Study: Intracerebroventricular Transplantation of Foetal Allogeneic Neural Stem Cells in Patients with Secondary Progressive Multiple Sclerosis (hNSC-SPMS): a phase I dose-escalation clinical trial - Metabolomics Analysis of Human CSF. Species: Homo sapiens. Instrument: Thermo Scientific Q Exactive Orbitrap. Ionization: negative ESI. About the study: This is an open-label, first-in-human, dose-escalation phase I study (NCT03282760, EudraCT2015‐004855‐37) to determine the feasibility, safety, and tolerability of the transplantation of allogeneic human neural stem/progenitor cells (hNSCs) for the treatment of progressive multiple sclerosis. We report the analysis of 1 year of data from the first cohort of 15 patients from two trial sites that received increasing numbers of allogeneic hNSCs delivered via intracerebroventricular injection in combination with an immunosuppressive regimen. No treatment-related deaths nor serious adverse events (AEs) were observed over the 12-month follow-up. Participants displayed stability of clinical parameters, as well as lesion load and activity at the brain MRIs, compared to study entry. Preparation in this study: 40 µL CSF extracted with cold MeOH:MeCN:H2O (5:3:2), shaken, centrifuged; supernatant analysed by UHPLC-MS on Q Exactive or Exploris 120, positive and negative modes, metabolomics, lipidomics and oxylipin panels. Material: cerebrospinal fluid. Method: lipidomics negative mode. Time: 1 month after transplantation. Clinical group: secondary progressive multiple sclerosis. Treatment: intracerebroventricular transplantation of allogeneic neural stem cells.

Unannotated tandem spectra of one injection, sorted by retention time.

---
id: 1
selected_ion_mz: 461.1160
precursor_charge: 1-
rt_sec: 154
mz_values: [371.0659, 89.0414, 281.0161, 339.0032, 445.0842, 355.0353, 282.9958, 461.1178, 264.9855, 223.0285, 357.0127]
intensity_values: [1.00, 0.76, 0.27, 0.14, 0.09, 0.08, 0.07, 0.03, 0.03, 0.03, 0.03]

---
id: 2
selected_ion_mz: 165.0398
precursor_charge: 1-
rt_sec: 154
mz_values: [149.0084, 165.0398, 74.9893, 92.9999, 91.0206]
intensity_values: [1.00, 0.17, 0.08, 0.05, 0.04]

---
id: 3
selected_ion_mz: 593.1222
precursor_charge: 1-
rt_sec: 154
mz_values: [89.0414, 593.1236, 340.9819, 431.0313, 413.0216, 415.0002, 163.0608, 282.9936, 262.1703, 232.2844, 107.0266]
intensity_values: [1.00, 0.42, 0.18, 0.16, 0.10, 0.09, 0.06, 0.06, 0.05, 0.05, 0.05]

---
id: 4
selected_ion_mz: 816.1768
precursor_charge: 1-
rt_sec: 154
mz_values: [89.0415, 490.9998, 492.0017, 787.9935, 245.9871, 345.1102, 468.0121]
intensity_values: [1.00, 0.65, 0.60, 0.46, 0.42, 0.40, 0.38]

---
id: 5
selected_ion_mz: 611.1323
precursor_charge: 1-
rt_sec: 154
mz_values: [340.9832, 521.0839, 431.0340, 89.0415, 564.9441, 467.8475, 78.0264, 130.8636]
intensity_values: [1.00, 0.87, 0.52, 0.29, 0.24, 0.23, 0.22, 0.22]

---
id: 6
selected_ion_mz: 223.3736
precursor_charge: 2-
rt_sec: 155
mz_values: [74.9892, 149.0087, 206.9963, 93.0000, 241.0387, 187.6517, 83.3879, 92.1519, 135.1991, 82.8956]
intensity_values: [1.00, 0.56, 0.40, 0.39, 0.30, 0.10, 0.10, 0.10, 0.09, 0.08]

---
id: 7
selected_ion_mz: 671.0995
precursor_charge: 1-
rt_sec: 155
mz_values: [490.9996, 581.9534]
intensity_values: [1.00, 0.02]

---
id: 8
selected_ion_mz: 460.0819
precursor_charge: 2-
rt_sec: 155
mz_values: [371.0657, 89.0414, 281.0155, 339.0050, 445.0855, 282.9944, 355.0341, 375.0229, 331.4929, 126.6994, 174.8216, 99.0595, 54.1300]
intensity_values: [1.00, 0.80, 0.29, 0.16, 0.08, 0.08, 0.06, 0.04, 0.03, 0.03, 0.03, 0.03, 0.02]

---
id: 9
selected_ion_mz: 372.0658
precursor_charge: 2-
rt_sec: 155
mz_values: [89.0414, 224.0288, 282.0168, 372.0663, 340.0058, 90.0407, 223.0281, 149.0095, 281.2711, 250.4374, 90.5938, 60.1414, 67.4189]
intensity_values: [1.00, 0.25, 0.22, 0.22, 0.17, 0.14, 0.11, 0.10, 0.07, 0.07, 0.06, 0.06, 0.06]

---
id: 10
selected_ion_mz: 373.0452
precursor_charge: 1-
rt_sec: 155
mz_values: [282.9951, 373.0449, 357.0138, 89.0414, 266.9633, 91.0206, 358.9923, 223.0275, 284.9739, 301.0044, 225.0053]
intensity_values: [1.00, 0.49, 0.25, 0.20, 0.10, 0.09, 0.04, 0.03, 0.03, 0.02, 0.02]

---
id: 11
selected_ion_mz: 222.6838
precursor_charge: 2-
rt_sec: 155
mz_values: [74.9893, 149.0085, 93.0000, 206.9968, 241.0383]
intensity_values: [1.00, 0.58, 0.41, 0.36, 0.24]

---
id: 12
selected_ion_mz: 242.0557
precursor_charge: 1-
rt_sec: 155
mz_values: [226.0257, 224.0282, 225.0251, 91.0206, 93.0177]
intensity_values: [1.00, 0.14, 0.08, 0.04, 0.04]

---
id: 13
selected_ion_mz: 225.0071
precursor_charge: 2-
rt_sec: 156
mz_values: [74.9893, 208.9935, 93.0000, 243.0362, 149.0084, 151.0050, 208.9754, 76.9861, 94.9970, 165.0399]
intensity_values: [1.00, 0.63, 0.58, 0.50, 0.46, 0.41, 0.38, 0.38, 0.21, 0.16]

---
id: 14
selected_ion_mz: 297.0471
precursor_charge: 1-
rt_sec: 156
mz_values: [297.0471, 149.0084, 264.9845, 281.0161, 282.9952, 74.9894, 223.0286, 89.0413, 264.9555, 92.9997]
intensity_values: [1.00, 0.64, 0.47, 0.24, 0.05, 0.04, 0.03, 0.02, 0.02, 0.01]

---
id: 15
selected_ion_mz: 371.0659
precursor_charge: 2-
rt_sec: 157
mz_values: [89.0414, 223.0282, 149.0087, 371.0670, 281.0158, 339.0035, 282.9934, 375.0253, 357.0158, 94.6435, 156.1142, 89.3132, 373.2920]
intensity_values: [1.00, 0.41, 0.16, 0.16, 0.15, 0.09, 0.06, 0.02, 0.02, 0.02, 0.02, 0.02, 0.02]

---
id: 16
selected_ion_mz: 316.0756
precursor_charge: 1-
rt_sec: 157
mz_values: [91.0207, 93.0175, 92.0195, 92.9999, 74.9893, 92.0250, 93.0238, 94.9969, 298.0471, 286.9711, 76.9863, 250.3021, 74.9931]
intensity_values: [1.00, 0.41, 0.25, 0.18, 0.12, 0.07, 0.06, 0.03, 0.03, 0.03, 0.03, 0.03, 0.03]

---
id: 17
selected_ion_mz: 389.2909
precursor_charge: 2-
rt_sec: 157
mz_values: [299.0263, 282.9951, 208.9757, 266.9630, 59.0124, 301.0056, 149.0090, 373.0447, 165.0399, 300.0286, 281.0162, 283.9953, 317.0372]
intensity_values: [1.00, 0.60, 0.35, 0.10, 0.10, 0.08, 0.05, 0.05, 0.04, 0.03, 0.03, 0.02, 0.02]

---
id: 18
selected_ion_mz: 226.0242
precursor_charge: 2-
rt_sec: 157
mz_values: [226.0258, 209.9752, 244.0369, 209.9942, 92.9996, 74.9892, 150.0087, 94.9969, 76.9860, 75.9886, 93.9991, 88.8371, 127.4682, 87.8218, 59.6284, 93.3016, 66.8580, 51.1706, 71.2715, 56.2160]
intensity_values: [1.00, 0.03, 0.03, 0.02, 0.02, 0.02, 0.02, 0.02, 0.01, 0.01, 0.01, 0.01, 0.01, 0.01, 0.01, 0.01, 0.01, 0.01, 0.01, 0.01]

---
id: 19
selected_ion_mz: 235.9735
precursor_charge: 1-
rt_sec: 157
mz_values: [59.0124, 191.9833, 233.0506, 87.9298]
intensity_values: [1.00, 0.07, 0.06, 0.04]

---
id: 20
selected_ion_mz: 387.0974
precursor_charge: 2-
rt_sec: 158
mz_values: [149.0085, 165.0400, 297.0468, 264.9854, 74.9894, 92.9999, 89.0415, 299.0264, 91.0210, 281.0168, 177.6666, 96.9919, 195.0273, 398.3736, 168.5871, 69.2818, 104.1482, 52.9972]
intensity_values: [1.00, 0.92, 0.46, 0.12, 0.10, 0.10, 0.08, 0.08, 0.04, 0.04, 0.04, 0.04, 0.03, 0.03, 0.03, 0.03, 0.03, 0.03]

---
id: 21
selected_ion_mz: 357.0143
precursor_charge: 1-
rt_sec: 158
mz_values: [357.0136, 297.0461, 149.0087, 124.8672, 62.9604, 52.9015]
intensity_values: [1.00, 0.58, 0.17, 0.10, 0.08, 0.07]

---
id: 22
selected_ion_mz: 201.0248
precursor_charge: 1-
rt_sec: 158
mz_values: [59.0124, 201.0247, 157.0344, 159.0141]
intensity_values: [1.00, 0.12, 0.05, 0.05]

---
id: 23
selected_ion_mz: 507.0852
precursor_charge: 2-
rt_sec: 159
mz_values: [371.0661, 89.0414, 225.0076, 281.0160, 59.0124, 461.1172, 445.0862, 282.9960, 416.9825, 208.9745, 243.0175, 339.0027, 299.0276, 156.0467, 238.6228, 175.3706, 382.1824, 133.0608, 110.2551, 144.4102, 169.9007, 135.1531]
intensity_values: [1.00, 0.54, 0.42, 0.17, 0.16, 0.15, 0.12, 0.10, 0.07, 0.06, 0.06, 0.06, 0.05, 0.04, 0.04, 0.04, 0.04, 0.04, 0.04, 0.04, 0.04, 0.04]

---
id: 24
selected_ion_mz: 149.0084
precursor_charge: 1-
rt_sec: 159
mz_values: [149.0085, 74.9893, 92.9999, 65.9971, 76.9686]
intensity_values: [1.00, 0.07, 0.06, 0.01, 0.01]

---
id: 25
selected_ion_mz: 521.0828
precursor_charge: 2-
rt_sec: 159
mz_values: [371.0662, 89.0414, 59.0124, 340.9830, 281.0159, 521.0833, 299.0256, 431.0336, 282.9954, 461.1187, 445.0845, 414.9991, 339.0054, 342.9619, 398.9716, 355.0357, 208.9756, 373.0454, 264.9839, 301.0074, 357.0162, 223.0280]
intensity_values: [1.00, 0.70, 0.49, 0.33, 0.26, 0.21, 0.20, 0.20, 0.17, 0.15, 0.12, 0.09, 0.09, 0.06, 0.06, 0.04, 0.03, 0.03, 0.03, 0.03, 0.03, 0.03]

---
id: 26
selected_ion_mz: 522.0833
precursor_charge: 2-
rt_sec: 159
mz_values: [372.0669, 89.0413, 59.0124, 341.9831, 522.0826, 371.0651, 432.0308, 340.9814, 300.0265, 462.1176, 446.0868, 283.9955, 282.0162, 282.9967, 416.0015, 299.0273, 340.0051, 90.0408, 281.0175, 399.9704, 431.0325, 151.9606]
intensity_values: [1.00, 0.74, 0.65, 0.37, 0.34, 0.33, 0.23, 0.21, 0.21, 0.18, 0.17, 0.15, 0.14, 0.14, 0.11, 0.11, 0.10, 0.10, 0.09, 0.07, 0.07, 0.06]

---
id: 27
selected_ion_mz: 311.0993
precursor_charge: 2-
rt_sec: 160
mz_values: [311.0994, 89.0414, 221.0482, 279.0372, 149.0088, 223.0292, 297.0468, 80.1738, 193.3430, 111.5487, 238.8562, 128.8305]
intensity_values: [1.00, 0.82, 0.28, 0.21, 0.13, 0.12, 0.07, 0.06, 0.06, 0.05, 0.05, 0.05]

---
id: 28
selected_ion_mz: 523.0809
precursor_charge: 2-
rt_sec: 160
mz_values: [373.0643, 89.0414, 59.0124, 523.0829, 342.9695, 433.0272, 283.0132, 463.1166, 371.0660, 284.9929, 301.0245, 447.0847, 372.0679, 92.1526, 230.4294, 60.0158, 110.3740, 426.4121, 416.9926, 177.0710, 135.0313, 110.5112]
intensity_values: [1.00, 0.75, 0.49, 0.31, 0.29, 0.28, 0.19, 0.17, 0.16, 0.14, 0.13, 0.10, 0.09, 0.08, 0.07, 0.07, 0.07, 0.07, 0.06, 0.06, 0.06, 0.06]

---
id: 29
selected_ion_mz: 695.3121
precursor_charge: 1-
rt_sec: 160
mz_values: [59.0124, 516.4380, 649.5195, 345.3436, 544.4324, 502.7292, 254.8384, 57.9448]
intensity_values: [1.00, 0.21, 0.19, 0.18, 0.17, 0.16, 0.16, 0.13]

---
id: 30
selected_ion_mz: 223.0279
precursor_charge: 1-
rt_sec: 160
mz_values: [223.0279, 74.9893, 149.0083, 206.9959, 92.9998]
intensity_values: [1.00, 0.05, 0.04, 0.02, 0.02]

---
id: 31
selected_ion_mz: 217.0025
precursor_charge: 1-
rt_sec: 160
mz_values: [59.0124, 174.9917, 217.0029, 199.2354, 142.0877, 86.8928, 91.8811, 78.0347, 109.9446]
intensity_values: [1.00, 0.44, 0.12, 0.03, 0.02, 0.02, 0.02, 0.02, 0.02]

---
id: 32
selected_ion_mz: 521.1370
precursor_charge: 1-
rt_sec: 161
mz_values: [371.0659, 89.0414, 59.0124, 340.9823, 431.0327, 299.0267, 282.9952, 281.0159, 461.1176, 339.0031, 445.0851, 415.0006, 398.9717, 355.0369, 505.0501, 208.9767, 395.3508, 187.9417, 250.9830, 198.8542, 169.9237]
intensity_values: [1.00, 0.74, 0.45, 0.36, 0.21, 0.19, 0.19, 0.17, 0.14, 0.11, 0.10, 0.08, 0.07, 0.06, 0.04, 0.03, 0.03, 0.03, 0.02, 0.02, 0.02]

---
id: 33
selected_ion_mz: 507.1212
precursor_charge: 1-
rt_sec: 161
mz_values: [371.0658, 89.0414, 225.0065, 281.0165, 461.1151, 59.0124, 282.9949, 339.0040, 445.0851, 371.1100, 299.0285, 416.9789, 223.0290, 165.1774, 65.0080, 208.9768, 136.1751]
intensity_values: [1.00, 0.58, 0.30, 0.20, 0.17, 0.15, 0.12, 0.11, 0.09, 0.08, 0.07, 0.05, 0.05, 0.04, 0.04, 0.04, 0.04]

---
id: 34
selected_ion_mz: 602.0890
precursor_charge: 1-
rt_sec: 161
mz_values: [61.9869, 421.9576, 420.9574, 556.3515, 270.9086, 380.1718, 174.1912, 170.0838]
intensity_values: [1.00, 0.18, 0.07, 0.06, 0.05, 0.05, 0.05, 0.04]

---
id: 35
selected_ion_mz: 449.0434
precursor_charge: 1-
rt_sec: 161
mz_values: [342.9618, 268.9432, 449.0425, 358.9927, 377.0034, 340.9825, 433.0139, 89.0412, 416.9800, 360.9738, 431.0323, 227.0035, 282.9933, 266.9634, 93.0000, 305.1294]
intensity_values: [1.00, 0.99, 0.91, 0.70, 0.28, 0.16, 0.10, 0.09, 0.06, 0.06, 0.04, 0.04, 0.03, 0.03, 0.02, 0.02]

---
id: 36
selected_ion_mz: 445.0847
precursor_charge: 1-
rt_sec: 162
mz_values: [89.0414, 445.0850, 355.0347, 282.9948, 339.0036, 357.0143, 163.0603]
intensity_values: [1.00, 0.49, 0.42, 0.14, 0.08, 0.08, 0.02]

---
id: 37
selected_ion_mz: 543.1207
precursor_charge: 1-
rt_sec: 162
mz_values: [371.0652, 89.0413, 281.0152, 461.1161, 195.0402, 413.0198, 410.0800, 445.0827, 180.8218, 353.9514, 125.9692, 205.1698, 189.9701]
intensity_values: [1.00, 0.57, 0.26, 0.22, 0.14, 0.13, 0.13, 0.13, 0.13, 0.12, 0.11, 0.11, 0.11]

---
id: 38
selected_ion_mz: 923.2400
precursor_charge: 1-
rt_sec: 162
mz_values: [371.0660, 89.0414, 461.1159, 281.0162, 299.0268, 445.0861, 339.0032, 282.9957, 355.0352, 389.0763, 223.0286, 519.2838]
intensity_values: [1.00, 0.50, 0.33, 0.23, 0.13, 0.13, 0.09, 0.08, 0.04, 0.03, 0.02, 0.02]

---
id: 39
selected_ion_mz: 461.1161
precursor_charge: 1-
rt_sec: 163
mz_values: [371.0659, 89.0414, 281.0157, 339.0038, 445.0849, 282.9952, 355.0324, 264.9843, 461.1169, 357.0153, 299.0261, 223.0287]
intensity_values: [1.00, 0.92, 0.29, 0.18, 0.10, 0.08, 0.07, 0.04, 0.03, 0.03, 0.02, 0.02]

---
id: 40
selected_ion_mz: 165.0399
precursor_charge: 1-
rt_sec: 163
mz_values: [149.0085, 165.0399, 74.9893, 92.9999, 91.0206]
intensity_values: [1.00, 0.16, 0.06, 0.06, 0.05]

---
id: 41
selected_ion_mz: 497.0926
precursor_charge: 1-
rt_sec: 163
mz_values: [106.1015, 470.5889, 482.0312, 108.4290]
intensity_values: [1.00, 0.97, 0.94, 0.81]

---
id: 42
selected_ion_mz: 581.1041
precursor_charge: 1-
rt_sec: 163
mz_values: [521.0827, 340.9826, 89.0414, 491.0026, 431.0344, 282.9956, 342.9621, 398.9711, 223.0280, 415.0016, 449.0461, 299.0266, 445.0866, 149.0086, 59.0122, 101.8853, 51.9014, 53.8932]
intensity_values: [1.00, 0.87, 0.41, 0.34, 0.32, 0.25, 0.17, 0.17, 0.16, 0.14, 0.12, 0.11, 0.09, 0.08, 0.08, 0.07, 0.07, 0.06]

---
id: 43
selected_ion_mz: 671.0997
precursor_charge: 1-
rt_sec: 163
mz_values: [490.9997, 478.0438, 426.2217, 553.4957, 351.8590, 135.9603]
intensity_values: [1.00, 0.04, 0.03, 0.03, 0.03, 0.03]

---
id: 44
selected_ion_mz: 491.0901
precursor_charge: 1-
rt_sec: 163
mz_values: [449.0446, 358.9926, 342.9612, 268.9425, 491.0919, 377.0033, 401.0392, 356.9256, 271.9494, 178.9494, 190.0361, 121.0316, 89.0413, 66.0727]
intensity_values: [1.00, 0.72, 0.71, 0.42, 0.29, 0.20, 0.17, 0.17, 0.17, 0.16, 0.15, 0.15, 0.15, 0.13]

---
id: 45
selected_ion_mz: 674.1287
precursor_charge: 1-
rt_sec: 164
mz_values: [61.9869, 493.9979, 492.9983, 299.7354, 498.9881, 95.0872, 417.3906, 636.0513, 332.3026, 192.2474, 150.9048, 224.9551, 76.0022]
intensity_values: [1.00, 0.19, 0.11, 0.07, 0.07, 0.06, 0.06, 0.06, 0.06, 0.06, 0.06, 0.06, 0.06]

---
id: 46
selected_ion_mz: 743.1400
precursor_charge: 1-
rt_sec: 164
mz_values: [491.0023, 89.0416, 387.9789, 456.3074, 136.1574, 139.9413, 308.8524, 206.9213, 203.1257, 75.9688]
intensity_values: [1.00, 0.52, 0.44, 0.43, 0.43, 0.42, 0.41, 0.40, 0.38, 0.36]

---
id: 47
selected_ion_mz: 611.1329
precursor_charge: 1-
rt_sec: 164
mz_values: [521.0831, 340.9828, 431.0323, 89.0414, 414.9996, 398.9708, 282.9948, 342.9626, 505.0519, 449.0451, 129.0621, 63.0302, 130.0270, 521.1566]
intensity_values: [1.00, 0.84, 0.43, 0.41, 0.23, 0.19, 0.13, 0.10, 0.08, 0.06, 0.05, 0.05, 0.05, 0.03]

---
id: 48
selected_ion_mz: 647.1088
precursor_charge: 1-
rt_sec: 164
mz_values: [521.0851, 340.9819, 431.0305, 116.1576, 517.6096, 215.2104]
intensity_values: [1.00, 0.33, 0.18, 0.18, 0.16, 0.15]

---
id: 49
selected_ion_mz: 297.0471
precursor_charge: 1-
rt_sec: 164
mz_values: [297.0473, 149.0085, 264.9846, 281.0160, 282.9950, 223.0285, 74.9893]
intensity_values: [1.00, 0.70, 0.46, 0.27, 0.05, 0.04, 0.04]

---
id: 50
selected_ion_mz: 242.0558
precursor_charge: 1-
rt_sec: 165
mz_values: [226.0257, 224.0280, 225.0250, 91.0206, 93.0176, 92.0198]
intensity_values: [1.00, 0.11, 0.08, 0.05, 0.03, 0.03]

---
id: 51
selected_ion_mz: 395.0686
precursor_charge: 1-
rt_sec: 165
mz_values: [247.0309, 205.0191, 395.0668, 364.6675, 97.0483, 195.8775, 307.0840]
intensity_values: [1.00, 0.46, 0.22, 0.11, 0.10, 0.10, 0.10]

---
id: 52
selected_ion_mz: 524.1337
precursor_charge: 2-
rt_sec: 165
mz_values: [343.9826, 89.0414, 434.0317, 342.9821, 341.9828, 417.9986, 374.0659, 61.9869, 59.0124, 433.0275, 401.9687, 284.9937, 283.9948, 452.0248, 285.9940, 417.0027, 91.0382, 432.0339, 90.0408, 340.9830, 284.2006, 272.0642]
intensity_values: [1.00, 0.88, 0.85, 0.57, 0.51, 0.41, 0.35, 0.28, 0.25, 0.24, 0.19, 0.18, 0.15, 0.14, 0.14, 0.14, 0.13, 0.12, 0.11, 0.11, 0.10, 0.09]

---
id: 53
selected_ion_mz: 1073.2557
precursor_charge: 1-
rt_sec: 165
mz_values: [521.0818, 340.9837, 89.0413, 892.5865, 431.0357, 692.7700, 689.7480, 266.8056, 187.1954, 218.7715]
intensity_values: [1.00, 0.23, 0.18, 0.18, 0.18, 0.15, 0.14, 0.14, 0.14, 0.14]

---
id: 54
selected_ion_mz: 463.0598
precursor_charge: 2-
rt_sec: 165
mz_values: [373.0641, 89.0414, 283.0151, 371.0656, 91.0383, 341.0017, 372.0659, 447.0839, 281.0157, 357.0332, 90.0401, 284.9912, 282.0172, 90.0452, 340.0038, 359.0112]
intensity_values: [1.00, 0.86, 0.20, 0.19, 0.16, 0.14, 0.13, 0.12, 0.10, 0.08, 0.06, 0.05, 0.05, 0.04, 0.03, 0.03]

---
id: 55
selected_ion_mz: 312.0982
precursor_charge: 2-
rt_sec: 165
mz_values: [91.0207, 312.0999, 89.0415, 92.9998, 74.9893, 280.0373, 222.0505, 224.0287, 221.0481, 176.1731, 97.1046, 65.1818, 53.3902, 71.1875]
intensity_values: [1.00, 0.36, 0.19, 0.16, 0.13, 0.07, 0.06, 0.03, 0.03, 0.03, 0.03, 0.03, 0.03, 0.03]

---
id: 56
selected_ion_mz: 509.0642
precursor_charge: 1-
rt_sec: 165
mz_values: [418.9611, 449.0426, 373.0645, 89.0413, 342.9627, 372.0657, 268.9428, 358.9916, 454.5088, 299.9313, 341.2800, 120.0594, 56.9771]
intensity_values: [1.00, 0.53, 0.52, 0.36, 0.31, 0.22, 0.20, 0.18, 0.17, 0.14, 0.14, 0.12, 0.10]

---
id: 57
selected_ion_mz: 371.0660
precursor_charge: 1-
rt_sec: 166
mz_values: [89.0414, 223.0279, 281.0159, 371.0665, 149.0085, 339.0023, 264.9860, 282.9954]
intensity_values: [1.00, 0.26, 0.14, 0.13, 0.11, 0.07, 0.03, 0.03]

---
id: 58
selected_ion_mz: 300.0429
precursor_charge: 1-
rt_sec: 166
mz_values: [283.9942, 267.9839, 150.0088, 149.0084, 209.9759, 151.0050, 241.8391]
intensity_values: [1.00, 0.21, 0.13, 0.13, 0.10, 0.07, 0.06]

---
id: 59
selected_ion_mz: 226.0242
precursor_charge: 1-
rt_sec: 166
mz_values: [226.0258, 74.9892, 92.9996, 76.9861, 209.9941, 75.9888, 94.9969, 150.0086, 93.9990, 209.9759, 151.0056, 60.0513, 166.0403]
intensity_values: [1.00, 0.02, 0.02, 0.02, 0.02, 0.01, 0.01, 0.01, 0.01, 0.01, 0.01, 0.01, 0.01]

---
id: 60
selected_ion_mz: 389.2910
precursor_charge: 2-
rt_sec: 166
mz_values: [299.0266, 282.9951, 208.9757, 59.0124, 301.0054, 266.9638, 149.0081, 373.0446, 300.0275, 165.0400, 317.0363, 283.9962, 92.9999, 281.0162, 167.0367]
intensity_values: [1.00, 0.63, 0.36, 0.22, 0.09, 0.09, 0.06, 0.05, 0.04, 0.04, 0.03, 0.02, 0.02, 0.02, 0.02]
